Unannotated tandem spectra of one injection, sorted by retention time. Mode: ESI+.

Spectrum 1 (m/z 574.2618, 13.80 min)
| # | mz | rel_int |
| ---: | ---: | ---: |
| 1 | 81.033 | 22 |
| 2 | 119.085 | 4 |
| 3 | 121.067 | 3 |
| 4 | 135.081 | 10 |
| 5 | 147.080 | 2 |
| 6 | 165.091 | 7 |
| 7 | 187.112 | 6 |
| 8 | 195.101 | 7 |
| 9 | 215.109 | 8 |
| 10 | 233.118 | 73 |
| 11 | 234.122 | 12 |
| 12 | 243.103 | 5 |
| 13 | 249.113 | 2 |
| 14 | 251.127 | 6 |
| 15 | 261.113 | 19 |
| 16 | 262.120 | 4 |
| 17 | 279.122 | 100 |
| 18 | 280.125 | 17 |
| 19 | 281.133 | 3 |
| 20 | 574.258 | 2 |

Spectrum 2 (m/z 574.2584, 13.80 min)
| # | mz | rel_int |
| ---: | ---: | ---: |
| 1 | 81.033 | 23 |
| 2 | 119.088 | 3 |
| 3 | 121.064 | 2 |
| 4 | 135.081 | 10 |
| 5 | 165.091 | 7 |
| 6 | 187.117 | 3 |
| 7 | 195.101 | 7 |
| 8 | 215.106 | 9 |
| 9 | 233.117 | 77 |
| 10 | 234.119 | 12 |
| 11 | 243.100 | 7 |
| 12 | 249.116 | 2 |
| 13 | 251.128 | 5 |
| 14 | 261.114 | 21 |
| 15 | 262.113 | 4 |
| 16 | 279.124 | 100 |
| 17 | 280.130 | 17 |
| 18 | 281.127 | 4 |

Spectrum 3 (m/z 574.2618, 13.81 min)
| # | mz | rel_int |
| ---: | ---: | ---: |
| 1 | 81.033 | 22 |
| 2 | 135.081 | 8 |
| 3 | 165.089 | 7 |
| 4 | 187.115 | 3 |
| 5 | 195.100 | 8 |
| 6 | 197.097 | 3 |
| 7 | 211.097 | 2 |
| 8 | 215.105 | 10 |
| 9 | 233.118 | 61 |
| 10 | 234.121 | 9 |
| 11 | 243.099 | 8 |
| 12 | 251.127 | 5 |
| 13 | 261.112 | 18 |
| 14 | 262.121 | 2 |
| 15 | 279.123 | 100 |
| 16 | 280.126 | 14 |
| 17 | 574.262 | 2 |

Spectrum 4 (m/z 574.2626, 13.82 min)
| # | mz | rel_int |
| ---: | ---: | ---: |
| 1 | 81.033 | 24 |
| 2 | 119.084 | 4 |
| 3 | 121.063 | 3 |
| 4 | 135.081 | 9 |
| 5 | 165.092 | 5 |
| 6 | 177.056 | 2 |
| 7 | 187.113 | 6 |
| 8 | 195.101 | 9 |
| 9 | 215.107 | 10 |
| 10 | 233.118 | 64 |
| 11 | 234.121 | 12 |
| 12 | 243.103 | 7 |
| 13 | 251.127 | 6 |
| 14 | 261.112 | 18 |
| 15 | 262.123 | 3 |
| 16 | 279.123 | 100 |
| 17 | 280.127 | 18 |
| 18 | 281.129 | 3 |

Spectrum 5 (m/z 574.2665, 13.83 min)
| # | mz | rel_int |
| ---: | ---: | ---: |
| 1 | 81.033 | 22 |
| 2 | 119.086 | 2 |
| 3 | 121.065 | 2 |
| 4 | 135.082 | 9 |
| 5 | 159.116 | 2 |
| 6 | 165.062 | 2 |
| 7 | 165.092 | 3 |
| 8 | 177.091 | 3 |
| 9 | 187.113 | 3 |
| 10 | 195.101 | 8 |
| 11 | 215.107 | 10 |
| 12 | 216.112 | 2 |
| 13 | 233.117 | 68 |
| 14 | 234.120 | 8 |
| 15 | 243.106 | 5 |
| 16 | 251.128 | 6 |
| 17 | 261.115 | 18 |
| 18 | 279.124 | 100 |
| 19 | 280.125 | 17 |
| 20 | 281.125 | 3 |
| 21 | 296.155 | 3 |
| 22 | 574.264 | 5 |

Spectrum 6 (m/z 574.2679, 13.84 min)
| # | mz | rel_int |
| ---: | ---: | ---: |
| 1 | 81.033 | 22 |
| 2 | 119.084 | 2 |
| 3 | 135.081 | 10 |
| 4 | 165.094 | 4 |
| 5 | 187.111 | 5 |
| 6 | 195.101 | 7 |
| 7 | 215.108 | 8 |
| 8 | 233.118 | 54 |
| 9 | 234.122 | 13 |
| 10 | 243.100 | 7 |
| 11 | 251.127 | 4 |
| 12 | 261.113 | 20 |
| 13 | 262.117 | 3 |
| 14 | 279.122 | 100 |
| 15 | 280.125 | 15 |
| 16 | 296.147 | 3 |
| 17 | 574.261 | 4 |

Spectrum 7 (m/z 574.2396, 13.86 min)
| # | mz | rel_int |
| ---: | ---: | ---: |
| 1 | 81.033 | 24 |
| 2 | 85.065 | 3 |
| 3 | 119.083 | 5 |
| 4 | 135.081 | 9 |
| 5 | 136.081 | 3 |
| 6 | 165.053 | 3 |
| 7 | 165.093 | 5 |
| 8 | 187.112 | 3 |
| 9 | 195.104 | 12 |
| 10 | 197.112 | 3 |
| 11 | 215.107 | 13 |
| 12 | 233.117 | 76 |
| 13 | 234.121 | 10 |
| 14 | 243.100 | 7 |
| 15 | 244.103 | 3 |
| 16 | 251.128 | 5 |
| 17 | 261.111 | 18 |
| 18 | 262.113 | 5 |
| 19 | 279.123 | 100 |
| 20 | 279.220 | 4 |
| 21 | 280.127 | 21 |
| 22 | 296.147 | 4 |

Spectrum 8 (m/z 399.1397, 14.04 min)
| # | mz | rel_int |
| ---: | ---: | ---: |
| 1 | 69.035 | 12 |
| 2 | 83.084 | 5 |
| 3 | 111.080 | 100 |
| 4 | 112.082 | 4 |
| 5 | 133.120 | 6 |
| 6 | 215.069 | 5 |
| 7 | 243.061 | 7 |
| 8 | 244.067 | 6 |
| 9 | 271.062 | 10 |

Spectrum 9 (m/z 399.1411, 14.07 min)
| # | mz | rel_int |
| ---: | ---: | ---: |
| 1 | 69.031 | 15 |
| 2 | 91.056 | 3 |
| 3 | 111.080 | 100 |
| 4 | 112.081 | 11 |
| 5 | 153.020 | 7 |
| 6 | 207.073 | 3 |
| 7 | 243.070 | 8 |
| 8 | 271.066 | 8 |
| 9 | 272.060 | 5 |
| 10 | 289.093 | 4 |

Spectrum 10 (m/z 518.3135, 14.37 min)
| # | mz | rel_int |
| ---: | ---: | ---: |
| 1 | 86.094 | 8 |
| 2 | 104.107 | 58 |
| 3 | 163.091 | 5 |
| 4 | 184.071 | 100 |
| 5 | 258.111 | 6 |
| 6 | 501.313 | 8 |

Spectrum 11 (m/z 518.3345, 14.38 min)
| # | mz | rel_int |
| ---: | ---: | ---: |
| 1 | 86.097 | 10 |
| 2 | 104.107 | 66 |
| 3 | 105.109 | 6 |
| 4 | 184.074 | 100 |
| 5 | 185.079 | 7 |
| 6 | 500.309 | 7 |
| 7 | 500.395 | 5 |

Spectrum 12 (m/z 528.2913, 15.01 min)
| # | mz | rel_int |
| ---: | ---: | ---: |
| 1 | 103.048 | 6 |
| 2 | 175.138 | 5 |
| 3 | 217.157 | 5 |
| 4 | 223.128 | 5 |
| 5 | 233.152 | 100 |
| 6 | 234.153 | 22 |
| 7 | 297.191 | 5 |
| 8 | 301.166 | 7 |
| 9 | 399.232 | 7 |
| 10 | 449.256 | 6 |
| 11 | 456.380 | 5 |
| 12 | 457.246 | 12 |
| 13 | 475.248 | 22 |
| 14 | 493.254 | 10 |
| 15 | 493.319 | 7 |
| 16 | 511.268 | 13 |
| 17 | 512.273 | 10 |

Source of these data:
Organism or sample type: Eremophila saligna
MS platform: micrOTOF-Q II
Preparation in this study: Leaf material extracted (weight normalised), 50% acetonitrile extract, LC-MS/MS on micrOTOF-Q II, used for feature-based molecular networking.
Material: leaf extract
Setting: eremean
Phylogenetic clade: ag
Title: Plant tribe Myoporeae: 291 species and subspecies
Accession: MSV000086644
